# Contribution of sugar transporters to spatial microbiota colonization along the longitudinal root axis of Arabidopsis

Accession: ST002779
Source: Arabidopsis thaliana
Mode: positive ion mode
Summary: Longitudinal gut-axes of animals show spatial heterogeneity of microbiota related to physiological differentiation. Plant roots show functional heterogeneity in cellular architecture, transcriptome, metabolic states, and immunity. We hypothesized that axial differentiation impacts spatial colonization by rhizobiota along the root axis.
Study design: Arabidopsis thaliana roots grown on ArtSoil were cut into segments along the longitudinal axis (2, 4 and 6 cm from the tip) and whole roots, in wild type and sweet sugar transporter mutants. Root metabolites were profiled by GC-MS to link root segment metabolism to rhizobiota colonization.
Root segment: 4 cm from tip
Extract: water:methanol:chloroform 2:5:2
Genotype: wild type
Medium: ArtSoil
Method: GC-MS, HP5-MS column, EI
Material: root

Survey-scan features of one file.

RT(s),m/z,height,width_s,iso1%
1401,268.205,2.6e3,2,-
1401,198.133,2.5e3,2,-
1401,101.039,2.3e3,3,-
1401,109.098,1.7e4,2,-
1401,121.098,1.7e4,2,-
1401,157.097,1.5e4,2,-
1401,135.112,1.3e4,2,18
1401,199.143,1.3e4,2,-
1401,343.236,1.3e4,2,-
1401,469.375,1.2e4,2,39
1401,254.194,1.2e4,2,-
1401,257.218,1.1e4,2,21
1401,155.084,1.0e4,2,-
1401,171.112,1.0e4,2,-
1401,211.142,1.0e4,2,-
1401,281.217,9.4e3,2,-
1401,227.173,9.1e3,2,-
1401,160.118,8.9e3,2,-
1401,283.233,8.8e3,2,22
1401,344.242,8.0e3,2,-
1401,201.158,8.0e3,2,-
1401,239.173,8.0e3,2,-
1401,74.046,7.5e3,3,-
1401,241.188,7.2e3,2,-
1401,189.158,7.1e3,2,18
1401,267.204,6.9e3,2,-
1401,356.328,6.8e3,1,17
1401,169.097,6.8e3,2,-
1401,175.143,6.1e3,2,22
1401,212.149,5.7e3,2,-
1401,108.088,5.6e3,2,-
1401,240.180,5.6e3,2,-
1401,353.309,5.5e3,2,-
1401,295.234,5.4e3,2,-
1401,94.074,5.3e3,2,-
1401,163.143,5.0e3,2,-
1401,309.250,4.9e3,2,-
1401,96.089,4.8e3,2,-
1401,345.248,4.7e3,2,31
1401,172.119,4.4e3,2,-
